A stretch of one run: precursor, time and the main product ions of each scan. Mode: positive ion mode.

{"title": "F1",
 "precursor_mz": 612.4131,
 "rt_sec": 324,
 "ms2": [[89.0568, 2], [117.0863, 2], [186.1231, 2], [215.1440, 7], [283.2599, 3], [447.2679, 1], [533.3094, 2], [597.4517, 2], [608.8759, 3], [609.3372, 7], [609.4023, 4], [609.4391, 2], [609.8531, 3], [609.9257, 2], [610.3420, 2], [610.4193, 3], [610.8858, 2], [612.4129, 100]]}

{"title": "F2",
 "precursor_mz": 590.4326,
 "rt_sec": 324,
 "ms2": [[99.0747, 19], [108.0837, 33], [115.0707, 22], [117.0865, 100], [137.1031, 54], [145.1213, 14], [146.1087, 20], [166.1283, 32], [175.1296, 88], [204.1486, 27], [233.1733, 66], [262.1961, 25], [291.2156, 25], [429.3713, 19], [587.3253, 17], [587.3700, 25], [587.4254, 19], [587.8288, 23]]}

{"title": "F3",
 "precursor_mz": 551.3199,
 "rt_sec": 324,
 "ms2": [[103.0314, 3], [155.0858, 2], [193.1208, 2], [261.2141, 3], [297.0783, 2], [366.4541, 3], [393.2328, 3], [475.3840, 2], [477.2415, 3], [477.3151, 3], [509.3186, 3], [533.4688, 3], [548.2158, 3], [548.3578, 3], [548.6094, 3], [549.3064, 18], [549.3753, 10], [551.3188, 100]]}

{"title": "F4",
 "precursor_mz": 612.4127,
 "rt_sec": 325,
 "ms2": [[89.0500, 2], [157.1076, 2], [175.1296, 3], [181.1200, 2], [269.1456, 2], [283.2591, 6], [284.2693, 2], [423.2214, 2], [443.2961, 2], [549.3091, 2], [609.3393, 8], [609.4021, 6], [609.4454, 4], [609.9194, 2], [610.3341, 2], [610.4073, 4], [610.4321, 5], [612.4128, 100]]}

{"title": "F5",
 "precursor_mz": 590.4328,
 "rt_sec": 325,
 "ms2": [[87.0377, 11], [108.0802, 29], [117.0862, 44], [137.1042, 24], [145.1199, 6], [146.1065, 6], [166.1258, 6], [175.1306, 31], [204.1468, 10], [233.1747, 20], [262.1967, 7], [291.2184, 7], [297.2479, 6], [411.3578, 7], [429.3676, 7], [587.4127, 100], [588.4116, 38], [590.4297, 8]]}

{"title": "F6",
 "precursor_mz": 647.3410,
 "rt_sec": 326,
 "ms2": [[165.0914, 1], [175.1301, 1], [281.1947, 1], [291.1903, 1], [337.1048, 1], [338.1126, 1], [377.1676, 1], [477.3570, 1], [503.3186, 1], [504.3167, 1], [527.3907, 3], [643.4324, 2], [644.3983, 1], [644.4298, 2], [644.5845, 1], [645.4299, 4], [645.6212, 1], [647.3407, 100]]}

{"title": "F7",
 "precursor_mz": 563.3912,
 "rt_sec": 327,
 "ms2": [[124.0469, 15], [165.0890, 20], [207.0961, 15], [207.1329, 100], [208.1366, 13], [238.1140, 10], [249.1467, 19], [251.1223, 31], [266.1440, 18], [267.1539, 30], [298.1356, 60], [409.2558, 11], [560.2943, 21], [560.4252, 55], [561.2936, 16], [561.3849, 25], [561.4194, 30], [563.3897, 98]]}

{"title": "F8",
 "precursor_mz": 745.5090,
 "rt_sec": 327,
 "ms2": [[310.2831, 4], [365.1423, 1], [372.4109, 1], [414.2767, 1], [503.3363, 1], [561.3206, 1], [581.3930, 1], [591.3499, 2], [731.5023, 2], [738.3644, 1], [741.4973, 2], [741.5474, 3], [742.4618, 2], [742.5210, 4], [743.4727, 4], [743.5155, 3], [743.9679, 2], [745.5072, 100]]}

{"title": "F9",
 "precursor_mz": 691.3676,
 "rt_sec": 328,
 "ms2": [[89.0525, 1], [261.1030, 3], [262.1219, 1], [309.2753, 4], [349.1950, 2], [548.3313, 1], [571.4175, 5], [571.4703, 1], [572.4219, 2], [611.4644, 2], [687.4312, 1], [687.5081, 3], [688.4276, 3], [688.4821, 4], [689.4476, 4], [689.4943, 3], [689.7072, 2], [691.3685, 100]]}

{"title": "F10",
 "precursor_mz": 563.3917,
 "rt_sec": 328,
 "ms2": [[124.0444, 5], [165.0845, 12], [207.0950, 17], [207.1340, 63], [249.1440, 10], [251.1280, 20], [265.1663, 5], [266.1452, 11], [267.1560, 14], [298.1378, 21], [337.2413, 6], [409.2703, 5], [559.4205, 6], [560.3337, 4], [560.4223, 100], [561.3773, 15], [561.4250, 39], [563.3923, 42]]}

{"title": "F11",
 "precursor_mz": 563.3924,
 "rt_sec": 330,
 "ms2": [[165.0877, 8], [207.0962, 18], [207.1328, 100], [208.1376, 11], [249.1470, 11], [250.1470, 8], [251.1262, 24], [252.1271, 7], [265.2522, 45], [266.1478, 18], [267.1578, 28], [283.2677, 9], [298.1370, 28], [409.2558, 11], [560.4227, 42], [561.3761, 13], [561.4364, 11], [563.3901, 75]]}

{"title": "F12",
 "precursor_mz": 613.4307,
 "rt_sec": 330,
 "ms2": [[89.0526, 1], [135.0779, 1], [149.0556, 2], [178.1151, 1], [242.9287, 1], [299.2646, 1], [395.3452, 1], [415.2524, 2], [421.3556, 1], [533.1798, 1], [599.4449, 2], [610.3516, 1], [610.4316, 1], [610.4828, 1], [611.3450, 1], [611.4069, 8], [611.9052, 7], [613.4297, 100]]}

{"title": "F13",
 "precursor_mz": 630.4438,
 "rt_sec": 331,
 "ms2": [[81.0221, 18], [101.0914, 18], [117.0877, 97], [157.1163, 19], [175.1302, 37], [186.1230, 100], [206.1402, 18], [215.1454, 36], [233.1734, 39], [244.1654, 51], [273.1875, 26], [291.2114, 24], [389.2501, 25], [447.2897, 48], [505.3386, 19], [563.3680, 20], [627.4478, 62], [630.4475, 39]]}

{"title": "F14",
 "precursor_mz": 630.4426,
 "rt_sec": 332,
 "ms2": [[81.0225, 16], [99.0762, 15], [101.0904, 15], [115.0721, 16], [117.0866, 44], [157.1013, 20], [175.1301, 38], [186.1210, 100], [215.1425, 33], [233.1732, 22], [244.1661, 34], [273.1890, 29], [302.2043, 13], [389.2512, 15], [447.2977, 17], [621.4143, 11], [627.4432, 20], [628.4407, 14]]}

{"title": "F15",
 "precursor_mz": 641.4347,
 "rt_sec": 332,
 "ms2": [[117.0868, 1], [133.0787, 2], [165.0901, 2], [186.1214, 6], [244.1628, 1], [291.2271, 1], [302.2140, 1], [391.3187, 1], [467.3638, 1], [487.3300, 1], [487.3596, 2], [521.3887, 1], [638.3555, 1], [638.5053, 3], [639.3823, 2], [639.4438, 4], [639.5363, 2], [641.4344, 100]]}

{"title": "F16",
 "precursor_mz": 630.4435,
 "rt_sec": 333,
 "ms2": [[81.0252, 26], [115.0707, 15], [117.0863, 55], [157.0993, 40], [175.1301, 37], [186.1216, 100], [215.1424, 60], [233.1723, 25], [244.1664, 47], [273.1842, 16], [331.2263, 16], [389.2516, 15], [447.2933, 17], [505.3325, 20], [563.3763, 16], [619.3919, 13], [627.4543, 20], [630.4443, 14]]}

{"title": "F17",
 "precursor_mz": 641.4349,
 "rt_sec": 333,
 "ms2": [[81.0248, 2], [185.1250, 1], [186.1227, 2], [236.1066, 1], [244.1662, 3], [325.1904, 3], [466.3904, 2], [494.7718, 1], [503.2897, 2], [544.5218, 1], [573.9297, 1], [607.3389, 1], [630.9469, 2], [638.3878, 2], [638.4741, 2], [638.5172, 2], [639.4354, 6], [641.4343, 100]]}

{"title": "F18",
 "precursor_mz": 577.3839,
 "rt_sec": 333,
 "ms2": [[261.1100, 6], [337.0967, 6], [357.2634, 10], [412.3846, 4], [437.2230, 16], [557.3770, 3], [574.4467, 5], [575.3327, 20], [575.4105, 82], [575.8691, 7], [577.3838, 100]]}

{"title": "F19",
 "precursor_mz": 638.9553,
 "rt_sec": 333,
 "ms2": [[117.0859, 68], [118.0961, 35], [157.1181, 37], [186.1216, 77], [233.1719, 72], [302.2005, 38], [331.2016, 37], [337.1108, 43], [505.3324, 40], [630.4532, 39], [630.9366, 39], [635.3948, 68], [635.4478, 61], [636.4247, 58], [636.4793, 58], [637.3806, 93], [637.4242, 100], [638.9566, 72]]}

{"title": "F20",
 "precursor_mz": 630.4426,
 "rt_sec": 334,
 "ms2": [[81.0246, 33], [99.0758, 16], [115.0695, 29], [117.0861, 57], [157.1037, 16], [157.1165, 18], [175.1292, 23], [186.1223, 100], [214.1346, 16], [215.1434, 65], [233.1721, 34], [244.1644, 52], [273.1852, 38], [302.2044, 20], [447.2982, 21], [505.3325, 21], [619.4019, 21], [627.4445, 36]]}

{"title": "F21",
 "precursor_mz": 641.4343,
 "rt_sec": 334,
 "ms2": [[167.0919, 1], [223.1408, 1], [291.2140, 2], [302.2072, 1], [302.7046, 2], [313.2084, 1], [326.1967, 2], [331.2351, 1], [337.1014, 2], [466.3839, 2], [503.2997, 1], [624.4471, 1], [638.4351, 3], [638.9689, 2], [639.3773, 2], [639.4290, 5], [639.5277, 2], [641.4327, 100]]}

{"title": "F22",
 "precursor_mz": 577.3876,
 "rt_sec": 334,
 "ms2": [[117.0852, 5], [199.1293, 4], [261.1127, 7], [267.1187, 3], [295.2244, 3], [324.7207, 3], [337.1009, 6], [357.2592, 13], [358.2691, 5], [365.1393, 6], [437.2296, 17], [438.2353, 3], [574.4577, 4], [575.3400, 9], [575.4126, 63], [575.8337, 7], [577.3855, 100]]}

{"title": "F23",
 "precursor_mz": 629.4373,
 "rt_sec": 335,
 "ms2": [[81.0266, 67], [115.0715, 79], [117.0857, 84], [156.0892, 65], [157.1007, 51], [185.1145, 59], [186.1205, 58], [214.1379, 97], [215.1438, 54], [272.1765, 100], [302.2054, 48], [503.3170, 51], [505.3362, 59], [626.3943, 48], [626.4506, 51], [627.3693, 48], [627.4352, 88], [629.4423, 99]]}

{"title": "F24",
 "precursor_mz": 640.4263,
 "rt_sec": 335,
 "ms2": [[115.0691, 9], [186.1197, 5], [244.1733, 7], [272.1732, 4], [309.1595, 5], [325.2003, 7], [337.0977, 5], [465.3801, 9], [467.3785, 5], [630.4462, 5], [637.3375, 7], [637.4427, 13], [637.5085, 10], [637.8885, 4], [638.3190, 4], [638.3569, 5], [638.5103, 8], [640.4274, 100]]}

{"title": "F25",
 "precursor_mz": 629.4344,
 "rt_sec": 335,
 "ms2": [[81.0245, 31], [115.0702, 83], [117.0867, 66], [156.0926, 40], [173.1121, 27], [185.1143, 100], [186.1263, 31], [214.1332, 57], [215.1428, 56], [231.1559, 37], [233.1763, 26], [244.1631, 58], [272.1901, 39], [387.2321, 38], [626.4067, 38], [626.9170, 31], [627.3976, 50], [627.4406, 64]]}

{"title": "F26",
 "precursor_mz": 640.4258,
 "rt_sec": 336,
 "ms2": [[83.0753, 3], [87.0397, 5], [101.0959, 4], [143.1173, 3], [159.1200, 4], [325.1786, 3], [337.1375, 4], [351.2559, 4], [391.3039, 3], [465.3756, 6], [466.3749, 3], [503.2958, 3], [599.8969, 3], [637.3873, 4], [637.4420, 13], [638.3671, 4], [638.4625, 9], [640.4259, 100]]}

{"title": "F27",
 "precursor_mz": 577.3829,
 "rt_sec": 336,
 "ms2": [[105.0294, 2], [257.0333, 4], [279.0527, 3], [337.1038, 6], [357.2635, 16], [429.3678, 3], [437.2347, 11], [438.2254, 3], [574.3972, 4], [574.4506, 2], [574.6749, 3], [575.3486, 12], [575.4155, 39], [575.4743, 3], [575.6658, 3], [575.6964, 3], [575.8387, 12], [577.3834, 100]]}

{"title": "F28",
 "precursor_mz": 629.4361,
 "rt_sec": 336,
 "ms2": [[99.0741, 30], [115.0699, 67], [117.0831, 35], [173.1102, 24], [175.1273, 35], [185.1134, 71], [191.1313, 25], [214.1352, 73], [233.1708, 25], [243.1574, 66], [311.1707, 26], [387.2358, 25], [619.4167, 29], [620.4041, 26], [626.4127, 89], [626.9115, 74], [627.4344, 100], [627.5359, 26]]}

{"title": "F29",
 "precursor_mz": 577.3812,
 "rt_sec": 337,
 "ms2": [[101.0678, 2], [176.1349, 3], [247.1675, 3], [257.0250, 3], [261.1131, 5], [323.2381, 3], [337.1078, 3], [357.2628, 6], [437.2283, 10], [438.2332, 4], [449.3959, 3], [455.3463, 3], [574.4378, 4], [575.2416, 3], [575.3348, 22], [575.4112, 55], [575.8394, 8], [577.3875, 100]]}

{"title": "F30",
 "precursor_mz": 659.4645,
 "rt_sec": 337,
 "ms2": [[81.0269, 33], [117.0862, 84], [175.1262, 49], [186.1210, 100], [193.1371, 28], [214.1355, 26], [215.1571, 56], [273.1913, 88], [389.2500, 26], [409.2656, 27], [447.2962, 28], [496.3244, 28], [603.4153, 26], [643.4539, 32], [656.4522, 42], [656.9442, 30], [657.4490, 91], [659.4676, 68]]}

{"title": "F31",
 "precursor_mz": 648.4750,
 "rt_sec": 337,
 "ms2": [[99.0666, 8], [115.0723, 7], [117.0861, 22], [137.1014, 12], [175.1303, 20], [204.1520, 8], [233.1689, 13], [278.9926, 16], [291.1994, 9], [337.1031, 100], [338.1089, 8], [349.2598, 12], [641.4104, 13], [645.3700, 15], [645.4716, 38], [646.3846, 9], [646.4390, 9], [646.4847, 9]]}

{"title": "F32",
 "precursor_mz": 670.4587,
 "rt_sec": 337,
 "ms2": [[89.0522, 5], [117.0874, 5], [279.1919, 4], [312.3001, 5], [355.2813, 4], [401.2891, 4], [407.2026, 5], [663.9194, 8], [667.3808, 12], [667.4614, 25], [667.5095, 32], [667.7899, 6], [667.8625, 4], [667.9888, 5], [668.1271, 10], [668.3859, 5], [668.5024, 20], [670.4531, 100]]}

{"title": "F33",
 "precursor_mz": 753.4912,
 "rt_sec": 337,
 "ms2": [[175.1381, 4], [179.1128, 4], [191.1027, 4], [279.1923, 5], [337.1151, 11], [411.1401, 5], [427.3107, 5], [489.3398, 17], [533.3712, 5], [545.3667, 4], [551.3007, 7], [750.3627, 5], [750.4347, 5], [750.5447, 13], [751.4534, 29], [751.5143, 29], [751.9440, 15], [753.4923, 100]]}

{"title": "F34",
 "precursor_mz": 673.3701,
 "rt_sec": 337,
 "ms2": [[408.1996, 4], [663.9227, 4], [670.4543, 100], [670.9559, 57], [671.4582, 39], [673.3672, 24]]}

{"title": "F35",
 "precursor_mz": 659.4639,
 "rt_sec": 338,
 "ms2": [[81.0241, 14], [99.0737, 21], [117.0866, 100], [157.0992, 16], [175.1309, 48], [176.1343, 14], [186.1199, 91], [215.1436, 81], [233.1691, 30], [244.1640, 52], [273.1824, 23], [302.2058, 28], [302.7072, 19], [447.2954, 18], [563.3813, 22], [656.4589, 16], [657.4357, 33], [657.4664, 42]]}

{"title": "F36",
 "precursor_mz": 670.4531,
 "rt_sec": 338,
 "ms2": [[216.0238, 1], [233.1705, 1], [283.2685, 1], [407.2135, 2], [427.3119, 1], [445.3159, 2], [483.3397, 1], [489.2238, 1], [660.4810, 1], [663.4092, 3], [666.4399, 2], [667.1185, 1], [667.4003, 2], [667.5018, 10], [667.7818, 3], [667.8713, 2], [668.5189, 6], [670.4567, 100]]}

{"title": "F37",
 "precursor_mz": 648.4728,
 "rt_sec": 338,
 "ms2": [[87.0373, 12], [99.0743, 11], [108.0797, 28], [117.0861, 92], [137.1030, 36], [175.1304, 90], [176.1344, 12], [195.1440, 16], [204.1542, 24], [233.1738, 50], [278.9913, 22], [291.2115, 14], [337.1028, 100], [338.1112, 26], [349.2602, 20], [645.3707, 14], [645.4229, 10], [645.4790, 28]]}

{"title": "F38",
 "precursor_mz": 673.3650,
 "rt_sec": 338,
 "ms2": [[670.4562, 100], [670.9563, 76], [671.4642, 35]]}

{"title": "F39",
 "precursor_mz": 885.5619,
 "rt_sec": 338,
 "ms2": [[191.0694, 3], [243.2178, 3], [392.3383, 4], [431.2685, 3], [455.3792, 3], [466.3648, 3], [471.3331, 4], [577.3912, 7], [596.3208, 3], [621.4134, 4], [639.3473, 4], [881.5812, 4], [881.6312, 3], [883.0874, 3], [883.5007, 6], [883.6042, 16], [884.0071, 4], [885.5692, 100]]}

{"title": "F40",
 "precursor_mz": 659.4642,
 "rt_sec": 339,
 "ms2": [[81.0243, 21], [99.0771, 27], [101.0894, 16], [117.0859, 76], [157.1151, 17], [175.1288, 47], [186.1217, 100], [215.1420, 35], [233.1746, 22], [244.1646, 34], [273.1855, 24], [291.2155, 19], [302.2059, 22], [389.2558, 20], [447.2947, 16], [563.3839, 17], [657.4553, 15], [657.4893, 17]]}

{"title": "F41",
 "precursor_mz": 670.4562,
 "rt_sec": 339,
 "ms2": [[175.1302, 3], [215.1432, 2], [217.1842, 2], [273.1870, 2], [291.2165, 2], [313.1949, 2], [641.4056, 2], [663.4125, 2], [663.9331, 2], [667.3792, 3], [667.4605, 8], [667.5032, 8], [667.7985, 4], [668.1329, 3], [668.3738, 2], [668.4872, 3], [668.5328, 3], [670.4564, 100]]}

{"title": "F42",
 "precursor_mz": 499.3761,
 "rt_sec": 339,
 "ms2": [[85.0948, 2], [111.0688, 1], [169.0226, 2], [212.8893, 2], [255.9672, 2], [261.1172, 2], [341.2636, 1], [346.2701, 1], [356.2804, 2], [381.2775, 8], [382.2808, 2], [439.3227, 5], [479.3863, 2], [496.3600, 4], [496.5167, 2], [497.2805, 6], [497.3693, 22], [499.3770, 100]]}

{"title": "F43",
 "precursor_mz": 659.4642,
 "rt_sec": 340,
 "ms2": [[81.0244, 17], [99.0757, 17], [101.0908, 22], [117.0864, 50], [157.0994, 27], [175.1312, 50], [185.1118, 20], [186.1221, 100], [206.1376, 20], [215.1436, 68], [233.1754, 19], [244.1655, 60], [273.1859, 47], [302.2039, 20], [447.2917, 22], [621.4229, 15], [657.4770, 24], [659.4658, 17]]}

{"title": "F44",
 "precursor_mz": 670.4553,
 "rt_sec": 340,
 "ms2": [[175.1304, 1], [273.1837, 1], [389.2414, 1], [505.3383, 3], [533.3534, 1], [641.4102, 1], [642.4178, 1], [663.4068, 3], [663.9216, 1], [664.4327, 2], [667.4040, 3], [667.4600, 5], [667.5174, 3], [667.7971, 2], [667.9500, 1], [668.1187, 2], [668.4598, 3], [670.4548, 100]]}

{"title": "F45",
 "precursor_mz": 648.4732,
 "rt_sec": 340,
 "ms2": [[99.0734, 16], [108.0803, 99], [115.0711, 21], [117.0859, 75], [137.1032, 70], [157.1174, 17], [166.1272, 31], [175.1290, 100], [195.1433, 23], [204.1515, 67], [233.1738, 60], [262.1958, 22], [291.2148, 32], [337.1041, 94], [338.1113, 13], [641.9152, 19], [645.4437, 14], [645.4836, 29]]}

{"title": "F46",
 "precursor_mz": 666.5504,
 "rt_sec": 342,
 "ms2": [[141.0526, 12], [145.1198, 83], [157.1220, 17], [215.1454, 21], [286.8604, 14], [289.2362, 32], [323.0873, 17], [365.1367, 14], [401.2920, 24], [445.3257, 16], [638.9482, 12], [663.3906, 76], [663.4647, 100], [663.8891, 48], [663.9325, 34], [664.3926, 64], [664.4614, 37], [664.8898, 20]]}

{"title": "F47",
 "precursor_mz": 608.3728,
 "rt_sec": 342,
 "ms2": [[85.0986, 3], [89.0513, 5], [101.0540, 6], [177.1103, 4], [219.1733, 4], [269.1446, 4], [279.2328, 4], [367.1178, 4], [445.3199, 7], [457.3399, 3], [588.3126, 4], [588.4642, 3], [597.3770, 17], [597.8826, 5], [604.8505, 4], [605.4087, 10], [606.4663, 5], [608.3674, 100]]}

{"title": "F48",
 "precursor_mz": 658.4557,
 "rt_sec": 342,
 "ms2": [[81.0237, 44], [101.0903, 29], [115.0702, 78], [117.0859, 70], [157.0974, 27], [175.1297, 40], [185.1146, 71], [186.1231, 100], [214.1350, 78], [215.1419, 52], [233.1716, 40], [244.1639, 44], [251.1826, 26], [272.1781, 27], [389.2470, 30], [447.2933, 27], [655.4727, 34], [655.9429, 32]]}

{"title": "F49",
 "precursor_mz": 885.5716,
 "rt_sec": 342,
 "ms2": [[367.1121, 4], [393.1900, 2], [411.3613, 3], [448.3248, 2], [449.3220, 2], [455.1627, 3], [459.3209, 2], [471.3263, 3], [485.3090, 2], [499.1888, 2], [533.3633, 4], [551.3034, 3], [577.3968, 7], [578.3978, 5], [882.5497, 2], [882.6110, 2], [883.5809, 5], [885.5676, 100]]}

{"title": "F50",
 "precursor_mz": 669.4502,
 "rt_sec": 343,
 "ms2": [[115.0672, 6], [117.0814, 5], [145.1181, 22], [175.1334, 5], [410.2659, 5], [446.3193, 5], [447.2929, 6], [505.3175, 5], [559.4176, 5], [621.4244, 6], [641.4127, 9], [663.4230, 8], [665.4359, 12], [665.5043, 7], [666.4362, 47], [667.4481, 43], [667.7802, 19], [669.4479, 100]]}

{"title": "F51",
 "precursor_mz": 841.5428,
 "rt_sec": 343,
 "ms2": [[109.1026, 2], [133.0678, 2], [265.1656, 2], [367.1028, 2], [451.3278, 2], [455.1685, 4], [459.3219, 2], [471.3264, 3], [524.3283, 2], [533.3658, 8], [577.3947, 3], [578.4017, 4], [595.3262, 2], [683.4183, 2], [837.5962, 2], [839.5676, 12], [840.0214, 3], [841.5419, 100]]}

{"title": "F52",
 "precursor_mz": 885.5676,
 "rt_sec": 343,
 "ms2": [[262.1989, 2], [313.2345, 2], [367.1105, 3], [445.3263, 2], [459.3195, 3], [471.3287, 3], [489.3445, 4], [515.3520, 4], [533.3666, 4], [577.3964, 8], [578.3925, 2], [639.3477, 3], [864.5991, 4], [881.2704, 3], [882.5263, 3], [883.5276, 3], [883.6073, 8], [885.5691, 100]]}

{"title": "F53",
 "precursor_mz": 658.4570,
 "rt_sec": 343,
 "ms2": [[115.0704, 42], [117.0849, 27], [156.0920, 36], [157.1005, 21], [185.1102, 26], [186.1169, 38], [197.1122, 20], [214.1349, 29], [243.1549, 24], [291.2133, 17], [301.1988, 19], [387.2374, 24], [389.2484, 17], [563.3779, 18], [655.4340, 91], [655.9363, 100], [656.4297, 41], [656.9390, 20]]}

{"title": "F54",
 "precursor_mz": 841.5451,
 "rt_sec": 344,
 "ms2": [[224.1716, 2], [233.1739, 2], [411.1406, 2], [455.1686, 3], [471.3273, 3], [489.3362, 5], [533.3607, 6], [551.2991, 2], [572.9286, 2], [595.3204, 2], [649.4761, 1], [780.6053, 1], [820.5790, 2], [837.6157, 2], [838.5518, 3], [839.4984, 4], [839.5767, 4], [841.5406, 100]]}

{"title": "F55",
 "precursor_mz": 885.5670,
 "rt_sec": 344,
 "ms2": [[117.0847, 2], [445.3698, 2], [515.3683, 2], [533.3612, 5], [534.3674, 2], [577.3872, 4], [578.3885, 2], [854.9281, 2], [864.5927, 3], [879.9941, 1], [880.9307, 1], [881.6108, 2], [882.5746, 2], [882.6230, 1], [882.7125, 2], [883.4634, 1], [883.6002, 5], [885.5660, 100]]}

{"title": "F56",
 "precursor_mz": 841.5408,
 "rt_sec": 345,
 "ms2": [[175.1299, 1], [233.1768, 3], [367.1142, 1], [411.1404, 3], [455.1623, 3], [471.3223, 2], [489.3457, 3], [489.3726, 3], [533.3668, 11], [534.3620, 2], [535.3896, 2], [551.2952, 2], [807.0206, 1], [820.5541, 2], [821.5585, 1], [838.5907, 1], [839.5598, 5], [841.5421, 100]]}

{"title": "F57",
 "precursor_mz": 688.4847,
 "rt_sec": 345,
 "ms2": [[117.0868, 48], [157.1016, 43], [175.1309, 33], [186.1208, 100], [215.1403, 69], [233.1719, 37], [244.1649, 77], [251.1822, 31], [273.1893, 42], [302.2049, 32], [447.2956, 32], [661.4588, 33], [679.4589, 43], [685.4355, 54], [685.4897, 46], [685.9019, 59], [686.4833, 35], [688.4901, 57]]}

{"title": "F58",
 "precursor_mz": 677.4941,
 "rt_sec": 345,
 "ms2": [[115.0704, 21], [117.0872, 50], [137.0993, 20], [157.1188, 12], [166.1257, 16], [175.1303, 89], [204.1505, 32], [233.1726, 36], [262.1933, 13], [292.2193, 12], [337.1087, 31], [365.1340, 85], [674.4118, 100], [674.4993, 16], [674.9097, 80], [675.4149, 36], [675.9134, 19], [677.5001, 13]]}

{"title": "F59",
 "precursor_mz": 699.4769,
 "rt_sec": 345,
 "ms2": [[85.0930, 2], [175.1272, 4], [273.2060, 3], [311.2937, 3], [331.2332, 3], [349.1805, 2], [459.3280, 3], [563.4333, 4], [679.4646, 3], [688.4895, 3], [695.4443, 3], [696.4229, 25], [696.5339, 3], [696.9301, 21], [697.4326, 10], [697.4882, 7], [697.8795, 3], [699.4752, 100]]}

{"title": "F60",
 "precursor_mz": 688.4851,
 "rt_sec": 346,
 "ms2": [[81.0245, 36], [101.0907, 27], [117.0881, 75], [157.0996, 38], [175.1300, 100], [186.1219, 91], [215.1474, 56], [235.1600, 24], [244.1644, 66], [273.1870, 54], [302.2028, 30], [313.1979, 23], [389.2518, 35], [563.3880, 30], [679.4612, 35], [685.4333, 42], [685.4727, 35], [685.9069, 29]]}

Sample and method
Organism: Homo sapiens
Acquired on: maXis
Material: skin
Clinical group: healthy
Project: DrugMetabolism
Repository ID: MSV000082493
